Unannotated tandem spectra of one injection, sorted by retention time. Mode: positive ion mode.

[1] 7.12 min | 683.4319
<mass>84.086 105.057 141.112 175.137 241.080 353.822 392.838 397.846 398.862 416.960 455.312 468.794 471.855 490.302 491.320 511.092 540.454 557.164 562.771 575.276 681.480 683.433</mass>
<intensity>3 4 4 4 4 4 5 3 4 4 3 4 3 4 5 5 4 4 3 4 4 100</intensity>

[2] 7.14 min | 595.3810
<mass>86.105 89.063 143.114 159.090 187.148 199.095 243.118 244.092 254.919 313.159 315.193 350.152 395.158 429.233 448.214 463.258 474.285 475.775 509.269 517.481 591.868 595.380</mass>
<intensity>3 3 3 5 5 3 3 5 3 3 4 3 3 3 3 4 4 3 4 3 3 100</intensity>

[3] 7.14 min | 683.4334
<mass>131.067 132.986 133.087 202.106 284.165 345.232 353.131 410.269 415.148 419.184 442.772 444.396 449.819 461.279 502.950 506.783 511.335 521.818 532.746 574.370 680.413 683.432</mass>
<intensity>5 4 4 5 4 4 4 4 4 4 4 4 5 4 4 4 4 4 5 4 4 100</intensity>

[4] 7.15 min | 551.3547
<mass>83.052 135.083 171.066 184.081 188.074 194.134 257.972 280.864 301.143 345.235 367.850 368.873 388.218 410.370 433.083 465.247 465.314 466.234 470.806 471.863 473.341 551.354</mass>
<intensity>3 3 3 3 3 4 3 3 5 4 3 3 3 3 3 5 3 5 3 3 3 100</intensity>

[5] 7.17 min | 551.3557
<mass>127.054 254.875 288.157 288.880 299.139 301.137 313.205 322.373 322.869 337.352 339.214 346.243 350.853 356.831 359.228 420.855 430.856 431.913 466.258 479.934 511.160 551.354</mass>
<intensity>4 4 4 3 4 9 4 4 6 5 4 4 4 4 5 4 3 3 4 4 3 100</intensity>

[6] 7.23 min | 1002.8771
<mass>101.105 129.101 203.086 229.114 231.080 232.081 244.094 248.106 315.127 316.137 359.139 456.154 457.136 458.149 474.164 474.213 475.170 476.176 587.258 588.256 700.334 799.445</mass>
<intensity>21 21 20 20 41 35 45 20 38 24 41 37 29 27 100 24 33 22 41 19 20 20</intensity>

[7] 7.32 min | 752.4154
<mass>86.097 101.072 129.103 159.093 187.144 189.086 199.183 201.124 203.086 213.069 228.174 229.120 230.096 230.149 231.080 243.146 244.093 284.158 286.142 298.103 456.153 474.165</mass>
<intensity>42 24 92 24 36 26 39 100 26 24 29 47 31 23 99 29 53 39 47 35 51 41</intensity>

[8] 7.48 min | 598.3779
<mass>86.098 116.076 116.144 129.106 133.064 144.082 201.093 236.944 301.135 341.190 395.684 400.227 442.993 456.335 467.749 478.198 484.798 531.746 535.309 562.875 596.380 598.378</mass>
<intensity>17 16 16 14 14 13 15 14 14 13 16 13 17 14 14 14 17 14 15 14 17 100</intensity>

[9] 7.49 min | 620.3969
<mass>227.924 274.930 285.959 287.949 329.956 331.955 332.948 354.940 391.981 393.972 395.964 411.983 413.978 415.972 455.985 475.996 477.991 478.983 540.007 541.003 558.013 620.402</mass>
<intensity>7 7 7 8 8 14 8 8 7 29 8 9 15 13 18 23 30 12 100 14 26 23</intensity>

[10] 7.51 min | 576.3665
<mass>84.086 131.004 143.120 157.124 183.122 188.116 242.146 281.067 288.924 295.171 299.163 301.139 330.237 355.208 357.203 365.870 373.246 377.046 377.224 485.836 505.781 576.366</mass>
<intensity>15 12 27 13 16 13 25 15 13 16 12 15 13 17 13 16 13 14 12 12 14 100</intensity>

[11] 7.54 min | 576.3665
<mass>86.098 90.974 104.053 120.100 143.124 228.149 242.186 247.206 261.124 270.183 297.243 301.142 325.206 345.230 360.846 361.257 381.856 419.831 485.262 517.277 543.333 576.366</mass>
<intensity>14 13 22 14 15 13 14 12 17 12 12 20 12 14 13 12 11 13 12 12 15 100</intensity>

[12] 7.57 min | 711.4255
<mass>159.143 163.110 226.121 300.885 321.232 386.176 398.850 408.873 481.307 506.724 519.780 560.265 586.213 596.793 602.780 647.077 666.852 708.485 708.547 708.968 709.495 711.424</mass>
<intensity>8 8 9 8 9 8 8 8 8 8 12 8 9 8 9 9 7 11 8 10 10 100</intensity>

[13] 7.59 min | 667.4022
<mass>109.103 158.042 214.080 224.025 246.069 255.250 337.199 346.191 387.697 449.852 470.810 487.204 533.315 570.613 622.036 628.407 635.412 635.483 664.920 664.969 665.453 667.402</mass>
<intensity>11 9 9 11 10 9 10 8 9 9 10 9 8 8 11 9 10 9 9 8 15 100</intensity>

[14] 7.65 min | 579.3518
<mass>143.115 147.111 183.997 226.950 240.920 293.207 305.248 312.924 342.182 360.842 385.185 403.066 423.809 433.927 453.202 459.146 476.196 512.734 559.362 563.885 577.418 579.351</mass>
<intensity>7 7 7 7 8 8 8 8 8 8 8 8 7 7 9 7 8 7 11 8 7 100</intensity>

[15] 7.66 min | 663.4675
<mass>118.101 132.082 135.090 165.109 186.117 200.130 286.092 298.157 323.055 324.859 355.222 360.223 364.860 381.790 518.381 534.794 558.032 567.147 587.769 608.284 622.032 663.465</mass>
<intensity>13 13 12 12 12 12 11 13 12 12 12 13 11 15 11 11 11 11 11 11 12 100</intensity>

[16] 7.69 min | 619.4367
<mass>182.973 204.983 274.928 287.947 289.947 290.933 291.937 331.953 351.959 393.973 411.988 413.979 414.977 415.974 434.959 455.989 475.997 477.988 540.006 541.007 558.019 619.439</mass>
<intensity>9 10 10 10 14 12 12 18 16 27 10 15 9 13 9 29 31 42 100 14 43 43</intensity>

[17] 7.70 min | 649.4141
<mass>89.067 122.067 193.042 279.041 301.144 334.228 341.168 343.172 347.164 353.235 446.326 449.229 452.834 487.770 528.524 537.805 577.495 589.780 592.071 630.981 640.339 649.416</mass>
<intensity>13 10 11 10 9 10 10 14 11 12 13 9 10 11 10 9 9 11 9 9 12 100</intensity>

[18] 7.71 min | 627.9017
<mass>80.951 115.073 211.187 231.135 240.913 264.906 265.116 303.131 308.903 324.049 358.960 387.240 470.255 477.272 591.394 591.877 598.391 598.896 603.405 625.034 625.387 627.897</mass>
<intensity>13 14 16 16 15 13 14 14 14 16 14 14 15 15 14 15 26 14 18 19 25 100</intensity>

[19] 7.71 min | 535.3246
<mass>95.048 111.118 135.002 139.095 149.136 199.067 285.172 303.185 304.187 319.169 331.217 343.215 354.900 361.858 375.250 421.136 450.224 500.003 532.387 533.391 533.673 535.324</mass>
<intensity>11 8 9 9 8 9 29 33 9 8 8 10 9 8 8 8 8 9 27 29 9 100</intensity>

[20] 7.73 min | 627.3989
<mass>157.098 161.133 167.995 175.145 177.092 240.912 241.924 289.938 308.914 357.046 360.853 380.824 402.120 436.839 437.197 542.012 598.386 601.205 624.029 624.370 625.373 627.404</mass>
<intensity>9 8 9 9 10 9 9 9 8 8 9 9 9 10 9 9 9 8 29 15 10 100</intensity>

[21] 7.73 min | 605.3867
<mass>140.070 182.074 186.117 234.195 273.181 276.226 290.897 298.885 315.080 327.134 352.911 373.239 433.236 444.204 474.315 483.276 487.827 521.391 543.736 547.702 576.409 605.387</mass>
<intensity>8 11 8 9 9 10 9 10 8 8 10 8 10 9 8 8 8 8 10 9 9 100</intensity>

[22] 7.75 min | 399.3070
<mass>74.933 101.067 115.059 120.098 121.067 179.133 189.093 242.908 297.220 298.160 300.189 302.283 303.255 316.992 319.872 337.031 344.296 345.226 352.205 354.369 379.310 399.309</mass>
<intensity>8 10 10 12 10 8 8 8 9 8 9 8 8 9 9 9 8 8 9 8 9 100</intensity>

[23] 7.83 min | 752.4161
<mass>84.082 129.104 156.102 161.090 183.116 187.144 189.085 201.124 228.168 229.119 231.079 244.096 248.104 258.145 286.142 298.101 315.134 342.205 357.181 385.212 456.155 474.170</mass>
<intensity>25 61 29 25 38 38 26 65 26 39 100 29 54 45 47 50 43 27 28 40 36 87</intensity>

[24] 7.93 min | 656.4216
<mass>110.100 118.098 120.081 126.131 160.042 198.177 200.096 251.106 256.901 265.262 327.174 338.101 352.937 431.806 436.150 543.597 560.783 619.920 627.420 627.933 639.182 656.418</mass>
<intensity>4 5 6 5 4 5 5 6 5 5 4 4 5 5 4 4 4 5 11 9 5 100</intensity>

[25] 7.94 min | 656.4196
<mass>120.082 129.103 141.876 219.145 229.123 325.185 327.094 333.210 343.186 351.245 353.266 359.273 363.191 373.241 386.223 394.925 407.279 535.291 588.280 596.165 627.407 656.418</mass>
<intensity>8 7 6 5 6 5 7 6 5 8 8 6 5 6 6 6 6 8 5 5 7 100</intensity>

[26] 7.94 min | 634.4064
<mass>157.098 158.967 205.079 216.107 224.016 302.076 306.866 317.172 327.182 353.105 360.106 373.231 419.282 424.291 445.843 520.887 544.130 577.037 579.255 605.402 605.903 634.407</mass>
<intensity>10 11 8 7 8 8 8 9 10 7 10 9 8 9 8 8 7 9 10 14 9 100</intensity>

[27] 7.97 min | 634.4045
<mass>99.080 117.089 158.973 175.129 181.123 240.921 308.823 327.224 359.857 390.843 407.231 421.748 428.840 447.298 546.748 548.181 574.370 577.323 598.896 605.379 606.926 634.403</mass>
<intensity>7 8 8 7 9 7 8 8 7 8 8 7 8 7 7 10 7 8 7 7 8 100</intensity>

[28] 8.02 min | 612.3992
<mass>107.931 157.081 240.917 283.148 297.138 307.166 314.269 324.916 333.199 337.374 348.180 359.246 372.847 403.253 429.281 438.186 461.275 476.257 521.132 522.185 609.701 612.393</mass>
<intensity>18 20 20 22 17 19 19 23 24 22 17 20 17 17 20 19 18 20 21 22 22 100</intensity>

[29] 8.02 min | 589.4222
<mass>101.099 149.132 175.137 195.889 198.118 212.881 214.107 249.006 260.212 273.993 293.023 300.906 321.207 344.846 345.185 401.323 419.290 519.187 526.236 531.127 532.668 589.430</mass>
<intensity>9 8 8 7 7 8 9 8 9 8 8 8 8 7 7 11 10 9 7 7 8 100</intensity>

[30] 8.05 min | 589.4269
<mass>120.085 122.076 158.968 169.100 199.175 282.275 287.206 296.179 297.069 300.902 303.151 316.196 316.228 353.235 385.243 389.249 413.077 422.806 447.755 569.341 587.345 589.431</mass>
<intensity>12 9 9 8 9 7 8 8 7 8 9 8 8 8 7 7 9 8 9 8 8 100</intensity>

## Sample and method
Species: Mus musculus
MS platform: maXis
Method: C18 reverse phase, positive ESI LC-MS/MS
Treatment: 2FL in drinking water
Treatment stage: Treatment
Material: feces
Time: day of treatment: d3
